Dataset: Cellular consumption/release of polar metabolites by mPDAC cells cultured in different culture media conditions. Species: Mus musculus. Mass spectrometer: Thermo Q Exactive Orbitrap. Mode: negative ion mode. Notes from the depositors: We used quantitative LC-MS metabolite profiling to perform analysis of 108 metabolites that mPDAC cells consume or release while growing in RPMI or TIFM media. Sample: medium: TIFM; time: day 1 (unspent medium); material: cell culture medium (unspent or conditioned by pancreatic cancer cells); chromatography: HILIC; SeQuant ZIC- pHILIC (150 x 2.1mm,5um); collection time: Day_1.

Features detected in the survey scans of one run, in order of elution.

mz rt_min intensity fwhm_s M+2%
238.130 8.21 5.8e4 64 -
216.296 8.21 5.2e4 16 -
287.174 8.21 5.2e4 16 -
99.418 8.21 5.1e4 8 -
130.846 8.21 4.4e4 16 -
74.214 8.21 3.5e4 12 -
156.089 8.23 1.7e5 18 -
198.036 8.23 1.5e5 24 -
312.163 8.23 1.3e5 14 -
359.137 8.23 1.2e5 12 -
321.206 8.23 1.1e5 9 -
242.043 8.23 9.9e4 9 -
637.902 8.23 9.6e4 12 -
282.036 8.23 9.0e4 24 -
154.073 8.23 7.9e4 18 -
256.743 8.23 5.3e4 7 -
168.752 8.23 5.2e4 19 -
92.471 8.23 4.7e4 11 -
102.876 8.23 3.6e4 18 -
230.988 8.25 2.0e5 96 -
261.053 8.25 1.1e5 20 -
165.021 8.25 7.4e4 65 -
865.163 8.25 7.3e4 11 -
108.030 8.25 6.9e4 11 -
138.010 8.25 5.2e4 16 -
227.131 8.25 4.4e4 6 -
227.528 8.25 4.4e4 19 -
74.206 8.25 4.4e4 11 -
150.205 8.25 4.0e4 9 -
135.046 8.25 3.9e4 34 -
157.083 8.27 6.7e4 6 -
360.015 8.27 4.0e4 6 -
119.313 8.27 3.4e4 6 -
133.015 8.27 2.9e4 11 -
262.107 8.29 2.7e5 14 -
238.004 8.29 2.5e5 27 -
184.063 8.29 9.9e4 53 -
96.986 8.29 9.7e4 80 -
323.050 8.29 6.7e4 9 -
225.073 8.29 4.9e4 9 -
91.041 8.29 3.7e4 36 -
139.977 8.29 3.4e4 27 -
179.037 8.29 3.1e4 30 -
132.924 8.31 1.5e5 138 -
242.106 8.31 6.8e4 28 -
325.187 8.31 5.8e4 44 -
502.107 8.31 5.4e4 6 -
133.993 8.31 3.3e4 33 -
205.875 8.31 3.1e4 6 -
116.026 8.31 2.9e4 7 -
503.104 8.33 1.0e5 16 -
301.128 8.33 9.2e4 12 -
208.995 8.33 4.1e4 13 -
77.970 8.33 2.3e4 35 -
106.004 8.33 2.3e4 15 -
276.014 8.35 1.1e5 15 -
304.983 8.35 1.1e5 7 -
495.118 8.35 5.0e4 25 -
265.150 8.35 4.1e4 15 -
164.037 8.35 3.2e4 11 -
286.973 8.35 3.1e4 12 -
337.036 8.37 2.3e5 18 -
135.946 8.37 7.5e4 15 -
511.998 8.37 3.9e4 14 -
258.003 8.37 3.6e4 17 -
127.949 8.37 2.5e4 8 -
107.935 8.37 2.3e4 8 -
119.036 8.37 2.2e4 23 -
303.987 8.37 2.1e4 8 -
416.010 8.39 2.1e5 18 11
195.908 8.39 1.5e5 35 -
354.035 8.39 1.5e5 14 -
278.987 8.39 1.1e5 13 -
294.024 8.39 4.5e4 18 -
115.005 8.39 3.8e4 14 -
170.084 8.39 2.6e4 19 -
73.030 8.39 2.5e4 18 -
415.013 8.41 3.9e4 19 -
123.049 8.41 2.7e4 8 -
137.025 8.41 2.1e4 12 -
423.926 8.43 3.7e4 6 -
302.675 8.43 3.0e4 14 -
172.966 8.43 2.7e4 13 -
163.988 8.43 2.7e4 8 -
172.951 8.45 4.6e4 11 -
141.018 8.45 3.2e4 13 -
637.893 8.45 2.9e4 11 -
160.099 8.45 2.7e4 14 -
382.961 8.45 2.1e4 7 -
101.025 8.47 2.2e5 13 -
192.913 8.47 5.2e4 31 -
196.905 8.47 4.5e4 38 -
225.001 8.47 2.2e4 11 -
185.008 8.49 4.9e4 10 -
94.990 8.49 3.8e4 15 -
493.987 8.49 3.4e4 17 -
94.971 8.49 2.8e4 27 -
90.972 8.49 2.6e4 33 -
178.110 8.49 2.0e4 8 -
138.021 8.49 2.0e4 29 -
210.903 8.49 1.9e4 27 -
136.044 8.50 3.7e4 10 -
349.727 8.50 2.4e4 10 -
196.912 8.50 2.4e4 20 -
87.978 8.50 2.1e4 11 -
339.203 8.50 2.1e4 14 -
102.857 8.50 2.0e4 10 -
362.061 8.52 3.2e4 24 -
215.058 8.52 2.7e4 27 -
302.003 8.54 3.3e4 25 -
130.052 8.54 2.9e4 25 -
138.068 8.54 2.8e4 8 -
274.883 8.54 2.5e4 32 -
385.017 8.54 2.0e4 10 -
182.094 8.56 2.7e4 8 -
123.990 8.56 2.6e4 30 -
186.108 8.56 2.3e4 12 -
383.118 8.56 2.2e4 10 -
411.093 8.58 1.0e5 25 -
211.051 8.58 6.1e4 15 -
236.955 8.58 5.8e4 30 -
159.476 8.58 3.7e4 17 -
242.054 8.58 3.2e4 13 -
285.064 8.58 2.2e4 7 -
662.404 8.58 2.1e4 29 -
133.925 8.58 2.0e4 30 -
272.885 8.60 2.0e5 31 -
184.090 8.60 5.7e4 13 -
136.045 8.60 5.1e4 12 -
356.053 8.60 5.1e4 11 -
237.952 8.60 4.9e4 29 -
361.010 8.60 4.4e4 13 -
115.004 8.60 2.8e4 12 -
115.922 8.60 2.5e4 25 -
141.925 8.60 2.3e4 10 -
347.159 8.60 2.0e4 7 -
313.934 8.62 1.5e5 25 -
286.061 8.62 5.3e4 12 -
120.058 8.62 3.8e4 12 -
344.130 8.62 3.7e4 18 -
434.031 8.62 3.4e4 8 -
358.883 8.62 2.6e4 23 -
406.906 8.62 2.3e4 29 -
206.240 8.62 2.0e4 7 -
159.042 8.62 2.0e4 8 -
172.951 8.64 5.0e4 10 -
308.998 8.64 4.1e4 10 -
159.480 8.64 3.9e4 10 -
175.062 8.64 3.9e4 15 -
423.973 8.64 3.0e4 8 -
113.025 8.64 2.7e4 24 -
190.074 8.64 2.6e4 8 -
138.041 8.64 2.4e4 5 -
135.031 8.66 2.4e5 10 -
179.058 8.66 8.1e4 19 -
326.143 8.66 3.9e4 10 -
156.945 8.66 3.4e4 27 -
85.030 8.66 3.0e4 36 -
137.942 8.66 2.9e4 32 -
171.053 8.66 2.7e4 10 -
485.137 8.66 2.6e4 20 -
334.993 8.66 2.3e4 10 -
293.893 8.66 2.0e4 25 -
338.007 8.68 2.0e5 12 -
311.904 8.68 7.4e4 21 -
313.011 8.68 5.9e4 12 -
370.872 8.68 5.4e4 23 -
172.952 8.68 4.6e4 18 -
143.036 8.68 3.3e4 36 -
104.004 8.68 2.6e4 8 -
220.938 8.68 2.2e4 30 -
102.057 8.70 2.0e5 17 -
233.926 8.70 1.4e5 26 -
273.885 8.70 5.2e4 30 -
276.023 8.70 2.9e4 13 -
412.094 8.70 2.1e4 24 -
199.956 8.70 2.1e4 36 -
234.924 8.72 9.1e4 27 -
115.034 8.72 8.2e4 10 -
421.001 8.72 4.6e4 12 -
106.070 8.72 4.1e4 13 -
296.085 8.72 3.7e4 12 -
350.863 8.72 3.5e4 26 -
184.970 8.72 3.5e4 37 -
98.025 8.72 3.2e4 11 -
415.985 8.72 2.9e4 11 -
233.976 8.72 2.9e4 14 -
80.917 8.74 1.9e5 5 -
292.894 8.74 9.4e4 21 -
277.966 8.74 5.2e4 30 -
414.879 8.74 2.9e4 24 -
94.978 8.76 9.0e4 7 -
212.053 8.76 5.2e4 18 -
312.901 8.76 4.3e4 23 -
334.965 8.76 2.6e4 7 -
94.993 8.76 2.2e4 17 -
297.070 8.76 2.2e4 6 -
233.108 8.78 6.6e4 11 -
298.916 8.78 6.5e4 24 -
169.851 8.78 6.3e4 7 -
